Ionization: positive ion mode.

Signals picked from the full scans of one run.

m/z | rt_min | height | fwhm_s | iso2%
683.635 | 16.30 | 3.0e1 | 5 | -
500.520 | 16.30 | 1.8e1 | 5 | -
525.516 | 16.31 | 2.6e1 | 5 | -
371.282 | 16.31 | 2.1e1 | 8 | -
707.595 | 16.31 | 1.7e1 | 3 | -
593.588 | 16.32 | 5.7e1 | 15 | -
512.516 | 16.32 | 4.0e1 | 5 | -
629.591 | 16.32 | 3.4e1 | 6 | -
141.985 | 16.32 | 2.2e1 | 5 | -
136.022 | 16.32 | 1.9e1 | 7 | -
273.173 | 16.32 | 1.7e1 | 4 | -
575.528 | 16.33 | 4.3e1 | 6 | -
143.964 | 16.33 | 3.8e1 | 9 | -
399.316 | 16.33 | 2.9e1 | 12 | -
705.516 | 16.33 | 1.6e1 | 5 | -
441.358 | 16.33 | 1.6e1 | 5 | -
660.642 | 16.34 | 5.9e1 | 6 | -
664.677 | 16.34 | 5.8e1 | 3 | -
182.192 | 16.34 | 3.7e1 | 4 | -
523.515 | 16.34 | 2.7e1 | 5 | -
543.587 | 16.34 | 1.4e1 | 4 | -
284.921 | 16.34 | 1.2e1 | 5 | -
576.561 | 16.35 | 6.2e1 | 7 | -
582.604 | 16.35 | 5.9e1 | 5 | -
559.521 | 16.35 | 2.9e1 | 7 | -
494.480 | 16.35 | 2.8e1 | 3 | -
641.606 | 16.35 | 2.7e1 | 5 | -
525.531 | 16.35 | 2.5e1 | 4 | -
519.469 | 16.35 | 2.1e1 | 8 | -
581.595 | 16.35 | 5.2e1 | 12 | -
751.539 | 16.35 | 1.4e1 | 5 | -
170.104 | 16.35 | 1.4e1 | 5 | -
674.662 | 16.36 | 5.2e1 | 9 | -
621.615 | 16.36 | 5.1e1 | 11 | -
628.585 | 16.36 | 4.5e1 | 12 | -
184.988 | 16.36 | 3.1e1 | 11 | -
535.495 | 16.36 | 2.9e1 | 5 | -
124.090 | 16.36 | 1.2e1 | 5 | -
471.375 | 16.36 | 9.1e0 | 4 | -
662.659 | 16.37 | 5.8e1 | 10 | -
595.606 | 16.37 | 5.0e1 | 9 | -
704.699 | 16.37 | 3.8e1 | 5 | -
570.609 | 16.37 | 2.7e1 | 3 | -
542.566 | 16.37 | 2.2e1 | 6 | -
545.477 | 16.37 | 2.2e1 | 6 | -
744.744 | 16.37 | 1.7e1 | 6 | -
363.300 | 16.37 | 1.2e1 | 6 | -
616.581 | 16.38 | 5.9e1 | 13 | -
635.638 | 16.38 | 4.1e1 | 4 | -
243.890 | 16.38 | 2.5e1 | 17 | -
667.697 | 16.38 | 2.5e1 | 3 | -
833.624 | 16.38 | 1.2e1 | 5 | -
591.574 | 16.39 | 5.1e1 | 19 | -
661.644 | 16.39 | 5.1e1 | 3 | -
548.525 | 16.39 | 4.8e1 | 7 | -
659.637 | 16.39 | 4.7e1 | 7 | -
567.571 | 16.39 | 4.6e1 | 7 | -
512.519 | 16.39 | 3.7e1 | 5 | -
586.531 | 16.39 | 3.5e1 | 3 | -
679.701 | 16.39 | 3.1e1 | 5 | -
718.715 | 16.39 | 3.0e1 | 4 | -
556.491 | 16.39 | 3.0e1 | 3 | -
102.129 | 16.39 | 2.9e1 | 9 | -
625.558 | 16.39 | 2.8e1 | 4 | -
582.610 | 16.40 | 6.3e1 | 7 | -
638.665 | 16.40 | 5.9e1 | 4 | -
146.985 | 16.40 | 4.6e1 | 50 | -
551.543 | 16.40 | 4.2e1 | 7 | -
654.642 | 16.40 | 4.1e1 | 5 | -
539.538 | 16.40 | 3.5e1 | 8 | -
675.677 | 16.40 | 3.4e1 | 4 | -
711.675 | 16.40 | 1.5e1 | 4 | -
145.956 | 16.40 | 1.4e1 | 9 | -
113.018 | 16.40 | 1.2e1 | 5 | -
760.782 | 16.40 | 1.2e1 | 3 | -
393.305 | 16.40 | 1.2e1 | 5 | -
660.652 | 16.41 | 4.9e1 | 4 | -
647.632 | 16.41 | 4.8e1 | 13 | -
537.520 | 16.41 | 3.2e1 | 3 | -
139.991 | 16.41 | 3.1e1 | 15 | -
384.346 | 16.41 | 1.9e1 | 3 | -
182.198 | 16.41 | 4.2e1 | 4 | -
575.541 | 16.41 | 3.9e1 | 7 | -
699.644 | 16.41 | 2.4e1 | 4 | -
385.306 | 16.41 | 2.2e1 | 5 | -
505.462 | 16.41 | 2.1e1 | 8 | -
170.104 | 16.41 | 1.4e1 | 5 | -
644.622 | 16.42 | 5.4e1 | 9 | -
510.500 | 16.42 | 5.1e1 | 5 | -
548.519 | 16.42 | 4.5e1 | 10 | -
498.512 | 16.42 | 3.3e1 | 6 | -
695.668 | 16.42 | 1.9e1 | 4 | -
542.440 | 16.42 | 1.5e1 | 4 | -
526.537 | 16.43 | 4.4e1 | 12 | -
642.601 | 16.43 | 4.4e1 | 18 | -
595.613 | 16.43 | 4.1e1 | 7 | -
670.631 | 16.43 | 4.1e1 | 5 | -
722.717 | 16.43 | 3.0e1 | 5 | -
445.331 | 16.43 | 2.7e1 | 8 | -
547.496 | 16.43 | 2.6e1 | 4 | -
555.573 | 16.43 | 2.4e1 | 7 | -
598.636 | 16.43 | 2.2e1 | 7 | -
479.443 | 16.43 | 2.0e1 | 4 | -
747.570 | 16.43 | 1.4e1 | 8 | -
633.616 | 16.44 | 5.9e1 | 7 | -
589.550 | 16.44 | 4.7e1 | 5 | -
574.546 | 16.44 | 4.7e1 | 10 | -
649.660 | 16.44 | 3.9e1 | 4 | -
694.682 | 16.44 | 3.8e1 | 6 | -
549.527 | 16.44 | 3.8e1 | 7 | -
546.509 | 16.44 | 3.7e1 | 6 | -
684.644 | 16.44 | 3.2e1 | 7 | -
657.600 | 16.44 | 3.1e1 | 6 | -
111.522 | 16.44 | 2.7e1 | 9 | -
336.329 | 16.44 | 2.4e1 | 6 | -
660.648 | 16.45 | 4.9e1 | 6 | -
549.517 | 16.45 | 4.0e1 | 5 | -
665.689 | 16.45 | 3.3e1 | 6 | -
494.473 | 16.45 | 2.4e1 | 4 | -
355.296 | 16.45 | 2.2e1 | 4 | -
619.600 | 16.46 | 5.7e1 | 9 | -
553.556 | 16.46 | 4.5e1 | 10 | -
496.498 | 16.46 | 3.3e1 | 3 | -
535.499 | 16.46 | 3.0e1 | 3 | -
570.594 | 16.46 | 2.9e1 | 3 | -
558.521 | 16.46 | 2.5e1 | 3 | -
443.346 | 16.46 | 2.3e1 | 14 | -
498.416 | 16.46 | 1.2e1 | 5 | -
588.551 | 16.46 | 4.9e1 | 13 | -
687.658 | 16.46 | 3.0e1 | 10 | -
744.609 | 16.46 | 3.0e1 | 4 | -
730.727 | 16.46 | 2.7e1 | 5 | -
712.691 | 16.46 | 2.5e1 | 5 | -
452.417 | 16.46 | 1.6e1 | 4 | -
928.266 | 16.46 | 8.1e0 | 3 | -
552.563 | 16.47 | 6.1e1 | 6 | -
565.564 | 16.47 | 5.2e1 | 5 | -
540.563 | 16.47 | 4.5e1 | 6 | -
534.511 | 16.47 | 4.1e1 | 8 | -
587.537 | 16.47 | 3.9e1 | 7 | -
508.491 | 16.47 | 3.7e1 | 7 | -
681.644 | 16.47 | 2.8e1 | 5 | -
726.699 | 16.47 | 2.6e1 | 7 | -
707.544 | 16.47 | 1.9e1 | 6 | -
635.629 | 16.48 | 5.0e1 | 4 | -
601.558 | 16.48 | 4.0e1 | 6 | -
583.603 | 16.48 | 3.1e1 | 5 | -
705.697 | 16.48 | 2.8e1 | 3 | -
750.559 | 16.48 | 2.5e1 | 6 | -
184.992 | 16.48 | 2.3e1 | 4 | -
478.433 | 16.48 | 1.6e1 | 8 | -
685.446 | 16.48 | 1.4e1 | 5 | -
630.607 | 16.49 | 6.0e1 | 7 | -
581.579 | 16.49 | 5.1e1 | 7 | -
631.605 | 16.49 | 4.9e1 | 6 | -
546.499 | 16.49 | 4.0e1 | 7 | -
401.299 | 16.49 | 3.3e1 | 3 | -
570.485 | 16.49 | 3.1e1 | 6 | -
561.525 | 16.49 | 2.8e1 | 4 | -
102.133 | 16.49 | 2.7e1 | 6 | -
545.492 | 16.49 | 2.2e1 | 7 | -
102.096 | 16.49 | 1.8e1 | 6 | -
519.479 | 16.49 | 1.7e1 | 8 | -
619.596 | 16.50 | 6.0e1 | 20 | -
524.527 | 16.50 | 4.8e1 | 10 | -
484.397 | 16.50 | 2.3e1 | 5 | -
576.564 | 16.51 | 5.8e1 | 4 | -
605.589 | 16.51 | 5.8e1 | 17 | -
338.353 | 16.51 | 5.6e1 | 18 | -
574.531 | 16.51 | 4.5e1 | 6 | -
577.557 | 16.51 | 4.2e1 | 8 | -
706.710 | 16.51 | 3.8e1 | 5 | -
511.507 | 16.51 | 2.6e1 | 9 | -
671.637 | 16.51 | 2.5e1 | 9 | -
560.529 | 16.52 | 4.4e1 | 4 | -
522.502 | 16.52 | 4.3e1 | 6 | -
700.594 | 16.52 | 4.0e1 | 3 | -
406.338 | 16.52 | 3.9e1 | 2 | -
357.268 | 16.52 | 3.8e1 | 7 | -
575.529 | 16.52 | 3.6e1 | 7 | -
559.506 | 16.52 | 3.2e1 | 13 | -
573.522 | 16.52 | 3.1e1 | 4 | -
533.482 | 16.52 | 2.5e1 | 7 | -
717.715 | 16.52 | 2.2e1 | 5 | -
407.349 | 16.52 | 1.8e1 | 5 | -
435.379 | 16.52 | 1.5e1 | 5 | -
611.190 | 16.52 | 3.4e1 | 2 | -
385.304 | 16.52 | 2.9e1 | 4 | -
556.591 | 16.52 | 2.7e1 | 8 | -
506.483 | 16.52 | 2.3e1 | 4 | -
391.303 | 16.52 | 2.0e1 | 6 | -
656.587 | 16.53 | 5.6e1 | 6 | -
589.557 | 16.53 | 4.3e1 | 4 | -
629.590 | 16.53 | 3.7e1 | 7 | -
313.242 | 16.53 | 3.4e1 | 6 | -
680.703 | 16.53 | 2.9e1 | 5 | -
638.238 | 16.53 | 1.8e1 | 4 | -
579.570 | 16.54 | 6.2e1 | 14 | -
672.647 | 16.54 | 4.6e1 | 14 | -
551.539 | 16.54 | 4.4e1 | 5 | -
146.982 | 16.54 | 3.5e1 | 4 | -
696.674 | 16.54 | 3.0e1 | 5 | -
492.447 | 16.54 | 2.5e1 | 5 | -
550.542 | 16.55 | 5.8e1 | 6 | -
635.638 | 16.55 | 4.6e1 | 6 | -
504.453 | 16.55 | 2.1e1 | 4 | -
453.420 | 16.55 | 1.1e1 | 4 | -
379.322 | 16.55 | 1.0e1 | 5 | -
621.627 | 16.56 | 5.3e1 | 4 | -
678.692 | 16.56 | 4.9e1 | 7 | -
574.545 | 16.56 | 4.3e1 | 6 | -
539.541 | 16.56 | 3.9e1 | 7 | -
601.548 | 16.56 | 3.9e1 | 9 | -
510.506 | 16.56 | 3.8e1 | 5 | -
140.998 | 16.56 | 1.9e1 | 4 | -
136.024 | 16.56 | 1.7e1 | 10 | -
450.406 | 16.56 | 1.6e1 | 6 | -
635.621 | 16.57 | 5.3e1 | 6 | -
631.595 | 16.57 | 5.1e1 | 4 | -
567.569 | 16.57 | 5.0e1 | 7 | -
680.676 | 16.57 | 4.7e1 | 6 | -
688.681 | 16.57 | 4.5e1 | 11 | -
522.512 | 16.57 | 4.1e1 | 3 | -
549.529 | 16.57 | 3.8e1 | 5 | -
611.638 | 16.57 | 2.9e1 | 5 | -
217.110 | 16.57 | 2.9e1 | 4 | -
129.991 | 16.57 | 1.9e1 | 7 | -
611.200 | 16.57 | 3.8e1 | 6 | -
508.500 | 16.57 | 3.4e1 | 3 | -
542.567 | 16.57 | 2.1e1 | 6 | -
595.602 | 16.58 | 5.5e1 | 8 | -
610.195 | 16.58 | 5.1e1 | 11 | -
603.572 | 16.58 | 4.9e1 | 6 | -
685.648 | 16.58 | 2.9e1 | 10 | -
184.996 | 16.58 | 2.0e1 | 4 | -
630.594 | 16.59 | 5.1e1 | 6 | -
577.562 | 16.59 | 3.8e1 | 7 | -
401.294 | 16.59 | 3.7e1 | 4 | -
561.513 | 16.59 | 3.4e1 | 6 | -
519.467 | 16.59 | 2.5e1 | 12 | -
762.727 | 16.59 | 1.7e1 | 5 | -
639.553 | 16.59 | 1.6e1 | 4 | -
105.959 | 16.59 | 1.5e1 | 13 | -
451.400 | 16.59 | 1.3e1 | 4 | -
261.144 | 16.59 | 1.2e1 | 3 | -
593.587 | 16.60 | 5.4e1 | 9 | -
563.533 | 16.60 | 5.0e1 | 7 | -
690.694 | 16.60 | 4.6e1 | 5 | -
589.545 | 16.60 | 4.6e1 | 5 | -
603.567 | 16.60 | 4.6e1 | 17 | -
522.506 | 16.60 | 4.0e1 | 3 | -
572.502 | 16.60 | 2.8e1 | 4 | -
763.554 | 16.60 | 2.3e1 | 4 | -
341.268 | 16.60 | 2.2e1 | 6 | -
463.411 | 16.60 | 1.5e1 | 6 | -
124.091 | 16.60 | 1.4e1 | 7 | -
650.664 | 16.61 | 6.1e1 | 4 | -
576.551 | 16.61 | 5.9e1 | 5 | -
644.612 | 16.61 | 5.4e1 | 4 | -
574.532 | 16.61 | 4.5e1 | 6 | -
696.661 | 16.61 | 3.6e1 | 3 | -
750.528 | 16.61 | 1.8e1 | 4 | -
588.562 | 16.62 | 4.9e1 | 11 | -
609.614 | 16.62 | 4.6e1 | 7 | -
600.549 | 16.62 | 4.1e1 | 9 | -
569.596 | 16.62 | 2.6e1 | 5 | -
445.338 | 16.62 | 2.4e1 | 6 | -
429.330 | 16.62 | 2.2e1 | 4 | -
555.589 | 16.62 | 1.9e1 | 5 | -
693.478 | 16.62 | 1.4e1 | 4 | -
576.558 | 16.63 | 5.5e1 | 6 | -
406.342 | 16.63 | 3.9e1 | 6 | -
742.715 | 16.63 | 3.0e1 | 2 | -
445.323 | 16.63 | 3.0e1 | 9 | -
583.602 | 16.63 | 2.9e1 | 6 | -
525.535 | 16.63 | 2.3e1 | 10 | -
745.652 | 16.63 | 2.0e1 | 3 | -
481.451 | 16.63 | 1.7e1 | 7 | -
649.657 | 16.63 | 5.6e1 | 5 | -
707.664 | 16.63 | 2.5e1 | 5 | -
530.465 | 16.63 | 2.0e1 | 6 | -
465.431 | 16.63 | 1.6e1 | 3 | -
513.521 | 16.63 | 1.5e1 | 4 | -
182.966 | 16.63 | 9.1e0 | 4 | -
632.617 | 16.64 | 6.3e1 | 7 | -
182.194 | 16.64 | 5.0e1 | 18 | -
686.657 | 16.64 | 3.9e1 | 6 | -
102.129 | 16.64 | 3.6e1 | 6 | -
517.452 | 16.64 | 2.1e1 | 8 | -
139.991 | 16.64 | 2.1e1 | 4 | -
611.648 | 16.64 | 2.0e1 | 4 | -
526.537 | 16.65 | 4.3e1 | 6 | -
679.682 | 16.65 | 3.0e1 | 7 | -
629.568 | 16.65 | 2.7e1 | 3 | -
506.476 | 16.65 | 2.3e1 | 4 | -
557.599 | 16.65 | 1.1e1 | 6 | -
540.562 | 16.66 | 4.1e1 | 7 | -
103.960 | 16.66 | 3.6e1 | 33 | -
508.494 | 16.66 | 3.2e1 | 7 | -
587.546 | 16.66 | 2.8e1 | 4 | -
584.512 | 16.66 | 1.8e1 | 6 | -
459.346 | 16.66 | 1.6e1 | 4 | -
532.489 | 16.67 | 2.5e1 | 4 | -
689.702 | 16.68 | 2.4e1 | 8 | -
762.749 | 16.68 | 1.5e1 | 4 | -
624.643 | 16.68 | 6.5e1 | 9 | -
619.611 | 16.68 | 4.3e1 | 4 | -
784.602 | 16.68 | 3.1e1 | 4 | -
728.716 | 16.68 | 3.0e1 | 5 | -
494.472 | 16.68 | 2.3e1 | 6 | -
184.990 | 16.68 | 1.3e1 | 5 | -
623.629 | 16.69 | 5.1e1 | 8 | -
635.640 | 16.69 | 4.5e1 | 4 | -
577.550 | 16.69 | 4.4e1 | 6 | -
493.456 | 16.69 | 2.2e1 | 5 | -
568.593 | 16.70 | 6.0e1 | 10 | -
630.597 | 16.70 | 5.5e1 | 3 | -
645.613 | 16.70 | 3.8e1 | 4 | -
551.537 | 16.70 | 3.4e1 | 3 | -
521.493 | 16.70 | 2.8e1 | 10 | -
696.643 | 16.70 | 2.6e1 | 6 | -
401.300 | 16.71 | 3.2e1 | 4 | -
673.652 | 16.71 | 3.2e1 | 5 | -
525.520 | 16.71 | 3.0e1 | 8 | -
684.635 | 16.71 | 2.8e1 | 5 | -
533.502 | 16.71 | 2.3e1 | 5 | -
438.378 | 16.71 | 2.3e1 | 3 | -
380.348 | 16.71 | 2.2e1 | 4 | -
407.338 | 16.71 | 2.1e1 | 4 | -
639.562 | 16.71 | 1.7e1 | 4 | -
565.559 | 16.72 | 5.0e1 | 9 | -
621.626 | 16.72 | 4.8e1 | 3 | -
534.505 | 16.72 | 4.2e1 | 11 | -
443.347 | 16.72 | 2.8e1 | 3 | -
695.700 | 16.72 | 2.5e1 | 5 | -
518.481 | 16.72 | 2.2e1 | 10 | -
576.566 | 16.73 | 6.1e1 | 5 | -
616.595 | 16.73 | 5.1e1 | 4 | -
556.586 | 16.73 | 3.5e1 | 10 | -
561.527 | 16.73 | 3.0e1 | 3 | -
492.470 | 16.73 | 2.0e1 | 5 | -
102.075 | 16.73 | 9.1e0 | 4 | -
562.542 | 16.74 | 5.3e1 | 12 | -
614.564 | 16.74 | 5.1e1 | 13 | -
716.703 | 16.74 | 4.2e1 | 5 | -
750.535 | 16.74 | 2.8e1 | 6 | -
484.397 | 16.74 | 1.9e1 | 5 | -
760.745 | 16.74 | 1.6e1 | 3 | -
465.419 | 16.74 | 1.3e1 | 4 | -
542.579 | 16.74 | 2.4e1 | 5 | -
771.696 | 16.74 | 1.1e1 | 4 | -
565.550 | 16.75 | 4.2e1 | 6 | -
508.487 | 16.75 | 4.2e1 | 7 | -
628.569 | 16.75 | 3.9e1 | 4 | -
355.285 | 16.75 | 1.9e1 | 3 | -
557.501 | 16.75 | 1.7e1 | 5 | -
649.640 | 16.76 | 5.3e1 | 2 | -
595.609 | 16.76 | 5.2e1 | 3 | -
680.683 | 16.76 | 4.6e1 | 7 | -
702.680 | 16.76 | 4.1e1 | 3 | -
523.508 | 16.76 | 2.4e1 | 7 | -
485.394 | 16.76 | 2.3e1 | 2 | -
129.993 | 16.76 | 1.3e1 | 9 | -
646.640 | 16.77 | 6.4e1 | 7 | -
632.603 | 16.77 | 6.3e1 | 3 | -
602.564 | 16.77 | 6.1e1 | 10 | -
554.573 | 16.77 | 5.6e1 | 11 | -
524.523 | 16.77 | 4.5e1 | 9 | -
587.538 | 16.77 | 3.5e1 | 8 | -
313.240 | 16.77 | 3.1e1 | 14 | -
626.676 | 16.77 | 1.7e1 | 4 | -
607.589 | 16.78 | 6.2e1 | 5 | -
546.504 | 16.78 | 3.8e1 | 8 | -
535.507 | 16.78 | 3.1e1 | 4 | -
494.472 | 16.78 | 2.9e1 | 4 | -
521.488 | 16.78 | 2.4e1 | 7 | -
705.733 | 16.78 | 2.0e1 | 6 | -
617.586 | 16.79 | 5.2e1 | 6 | -
609.620 | 16.79 | 5.1e1 | 8 | -
588.548 | 16.79 | 4.9e1 | 7 | -
688.691 | 16.79 | 4.6e1 | 6 | -
642.600 | 16.79 | 4.2e1 | 8 | -
671.631 | 16.79 | 3.5e1 | 8 | -
313.247 | 16.79 | 3.0e1 | 5 | -
439.395 | 16.79 | 1.4e1 | 9 | -
605.581 | 16.79 | 6.4e1 | 19 | -
616.577 | 16.79 | 5.8e1 | 7 | -
633.614 | 16.79 | 5.7e1 | 5 | -
524.516 | 16.79 | 4.6e1 | 5 | -
149.025 | 16.79 | 3.9e1 | 6 | -
522.515 | 16.79 | 3.5e1 | 7 | -
473.365 | 16.79 | 3.4e1 | 6 | -
443.333 | 16.79 | 2.4e1 | 3 | -
539.541 | 16.80 | 4.3e1 | 6 | -
579.574 | 16.81 | 4.9e1 | 10 | -
692.716 | 16.81 | 4.1e1 | 5 | -
399.320 | 16.81 | 3.2e1 | 3 | -
452.418 | 16.81 | 2.0e1 | 3 | -
339.358 | 16.81 | 1.8e1 | 4 | -
645.621 | 16.82 | 4.2e1 | 12 | -
